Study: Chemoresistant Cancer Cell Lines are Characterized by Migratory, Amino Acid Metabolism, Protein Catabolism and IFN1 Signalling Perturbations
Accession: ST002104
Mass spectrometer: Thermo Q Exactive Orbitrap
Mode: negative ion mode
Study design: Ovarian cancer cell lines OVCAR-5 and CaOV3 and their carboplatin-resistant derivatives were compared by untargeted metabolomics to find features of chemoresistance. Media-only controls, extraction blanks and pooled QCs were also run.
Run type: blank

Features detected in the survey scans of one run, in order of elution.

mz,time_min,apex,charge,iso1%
473.6314,5.40,3.6e5,-,-
294.1782,5.40,2.3e5,-,-
654.4909,5.41,4.0e5,-,-
477.6276,5.41,2.6e5,-,-
569.5534,5.41,1.9e5,-,-
232.7874,5.43,3.5e5,-,-
226.7989,5.43,3.0e5,-,-
538.4435,5.43,2.7e5,-,-
218.8582,5.43,2.6e5,-,-
212.8235,5.43,2.2e5,-,-
480.6218,5.45,2.2e5,-,-
416.5872,5.45,1.5e5,-,-
365.7310,5.46,2.7e5,-,-
319.7601,5.46,2.0e5,-,-
411.6921,5.46,1.6e5,-,-
212.8262,5.46,1.4e5,-,-
200.1289,5.48,2.0e5,-,-
198.9540,5.48,1.9e5,-,-
634.3440,5.49,1.9e5,-,-
117.0190,5.51,1.3e5,-,-
624.3569,5.52,1.9e5,-,-
105.9320,5.52,1.8e5,-,-
281.2483,5.52,1.8e5,-,-
413.6892,5.52,1.7e5,-,-
188.9035,5.54,2.2e5,-,-
481.5948,5.55,2.3e5,-,-
294.7989,5.57,3.5e5,-,-
131.0904,5.57,1.8e5,-,-
396.6925,5.57,1.8e5,-,-
101.0606,5.57,1.3e5,-,-
186.9053,5.58,4.3e5,-,-
585.5224,5.58,3.9e5,-,-
119.9513,5.58,2.3e5,-,-
391.6888,5.58,1.5e5,-,-
382.7014,5.60,3.9e5,-,-
741.5011,5.60,2.4e5,-,-
256.7998,5.60,2.3e5,-,-
213.8380,5.60,2.3e5,-,-
499.5604,5.60,2.1e5,-,-
286.8013,5.60,2.1e5,-,-
501.5587,5.61,2.5e5,-,-
205.8001,5.63,2.1e5,-,-
298.1891,5.63,1.9e5,-,-
212.8107,5.63,1.7e5,-,-
585.2032,5.64,1.9e5,-,-
219.8635,5.66,2.4e5,-,-
332.6801,5.66,2.3e5,-,-
232.7390,5.67,2.9e5,-,-
396.6580,5.67,2.9e5,-,-
408.6307,5.67,2.4e5,-,-
240.7533,5.67,2.3e5,-,-
114.9318,5.67,2.1e5,-,-
288.1563,5.67,2.0e5,-,-
221.1544,5.67,1.8e5,-,-
656.4892,5.69,2.6e5,-,-
223.8096,5.69,2.3e5,-,-
239.1395,5.69,1.6e5,-,-
221.8615,5.70,2.4e5,-,-
115.0762,5.70,1.2e5,-,-
263.7777,5.72,2.1e5,-,-
406.6606,5.72,1.9e5,-,-
138.9260,5.72,1.7e5,-,-
132.8636,5.73,3.2e5,-,-
214.7864,5.73,2.1e5,-,-
231.8288,5.73,1.5e5,-,-
327.6890,5.76,2.3e5,-,-
206.0463,5.76,2.0e5,-,-
485.5913,5.76,1.8e5,-,-
232.8242,5.76,1.6e5,-,-
189.8369,5.78,3.6e5,-,-
388.7276,5.78,2.4e5,-,-
282.8316,5.78,2.0e5,-,-
121.0291,5.78,1.7e5,-,-
320.7205,5.79,2.2e5,-,-
101.0604,5.79,1.9e5,-,-
743.4209,5.79,1.7e5,-,-
392.6972,5.81,6.1e5,-,-
567.5565,5.81,5.7e5,-,-
650.4946,5.81,3.4e5,-,-
436.5510,5.81,3.1e5,-,-
215.8357,5.81,2.7e5,-,-
171.1387,5.81,2.3e5,-,-
171.1024,5.81,2.3e5,-,-
123.8975,5.81,2.2e5,-,-
203.8596,5.81,1.8e5,-,-
385.7216,5.82,2.0e5,-,-
294.1788,5.82,1.8e5,-,-
367.7289,5.82,1.7e5,-,-
310.7139,5.84,1.9e5,-,-
121.9306,5.84,1.9e5,-,-
309.1728,5.84,1.5e5,-,-
250.0360,5.85,1.7e5,-,-
198.9539,5.87,1.6e5,-,-
678.4988,5.88,5.1e5,-,-
372.7333,5.88,2.6e5,-,-
124.9051,5.88,1.7e5,-,-
139.9173,5.88,1.6e5,-,-
453.3320,5.90,1.6e5,-,-
115.0398,5.91,1.4e5,-,-
322.7588,5.93,3.8e5,-,-
117.0190,5.94,1.6e5,-,-
581.5258,5.96,7.9e5,-,-
385.2339,5.96,1.8e5,-,-
416.6208,5.96,1.7e5,-,-
138.9261,5.96,1.5e5,-,-
287.7970,5.98,6.3e5,-,-
741.4996,5.98,3.2e5,-,-
408.6304,5.99,2.1e5,-,-
245.9866,5.99,2.0e5,-,-
390.6654,5.99,1.9e5,-,-
205.8056,5.99,1.8e5,-,-
294.8195,5.99,1.6e5,-,-
474.5921,5.99,1.5e5,-,-
122.9673,5.99,1.0e5,-,-
390.6993,6.01,3.4e5,-,-
232.7874,6.01,3.1e5,-,-
187.8389,6.01,2.4e5,-,-
406.6607,6.01,1.6e5,-,-
121.0292,6.02,1.3e5,-,-
131.0903,6.02,1.2e5,-,-
119.9513,6.04,2.5e5,-,-
503.5575,6.04,2.2e5,-,-
206.0465,6.04,1.5e5,-,-
479.6590,6.05,2.0e5,-,-
139.9173,6.05,1.5e5,-,-
363.7319,6.05,1.4e5,-,-
221.1540,6.05,1.3e5,-,-
286.8017,6.07,1.9e5,-,-
232.8022,6.07,1.8e5,-,-
103.9987,6.07,1.6e5,-,-
180.9179,6.07,1.5e5,-,-
298.1891,6.07,1.2e5,-,-
117.0553,6.07,1.0e5,-,-
324.7562,6.08,2.7e5,-,-
105.9320,6.08,1.7e5,-,-
551.2256,6.10,2.4e5,-,-
413.6893,6.10,2.2e5,-,-
585.2027,6.10,2.1e5,-,-
309.1726,6.10,1.8e5,-,-
288.1560,6.10,1.6e5,-,-
216.7841,6.11,2.0e5,-,-
169.8731,6.11,1.6e5,-,-
207.8641,6.11,1.3e5,-,-
296.7278,6.13,3.0e5,-,-
188.8287,6.13,1.4e5,-,-
376.7292,6.14,3.0e5,-,-
480.6221,6.14,2.3e5,-,-
281.2481,6.14,1.7e5,-,-
310.7139,6.14,1.5e5,-,-
124.9051,6.14,1.2e5,-,-
139.0068,6.16,2.4e5,-,-
319.7599,6.16,1.8e5,-,-
317.7287,6.16,1.7e5,-,-
121.9306,6.16,1.7e5,-,-
101.0606,6.16,1.4e5,-,-
579.5277,6.17,4.4e5,-,-
256.7996,6.17,1.9e5,-,-
115.0762,6.17,1.6e5,-,-
198.9538,6.17,1.6e5,-,-
374.7314,6.20,4.5e5,-,-
212.8234,6.20,2.2e5,-,-
188.9389,6.20,1.8e5,-,-
739.4305,6.20,1.2e5,-,-
409.6541,6.22,2.3e5,-,-
538.4450,6.22,1.3e5,-,-
87.0086,6.22,1.2e5,-,-
292.8005,6.25,2.8e5,-,-
114.9318,6.25,2.2e5,-,-
240.7532,6.25,2.0e5,-,-
309.1725,6.25,1.8e5,-,-
284.8035,6.25,1.5e5,-,-
282.8319,6.25,1.4e5,-,-
154.0870,6.25,1.3e5,-,-
332.6801,6.26,1.9e5,-,-
214.7864,6.26,1.8e5,-,-
388.7272,6.28,2.1e5,-,-
549.2703,6.28,1.9e5,-,-
203.7977,6.28,1.5e5,-,-
402.6649,6.29,3.3e5,-,-
741.5006,6.29,2.5e5,-,-
223.8095,6.29,2.3e5,-,-
173.0451,6.29,1.6e5,-,-
219.8635,6.31,2.6e5,-,-
130.9309,6.31,2.4e5,-,-
206.0463,6.31,1.6e5,-,-
177.0917,6.32,1.9e5,-,-
243.1598,6.32,1.7e5,-,-
203.8082,6.32,1.4e5,-,-
408.6304,6.34,2.0e5,-,-
157.1230,6.35,3.4e5,-,-
239.1394,6.35,1.8e5,-,-
587.2007,6.37,3.2e5,-,-
222.8036,6.37,2.7e5,-,-
474.6623,6.37,2.0e5,-,-
317.7288,6.37,2.0e5,-,-
212.8242,6.37,1.8e5,-,-
243.8140,6.37,1.3e5,-,-
388.6953,6.38,3.5e5,-,-
188.9390,6.38,1.9e5,-,-
296.7963,6.38,1.8e5,-,-
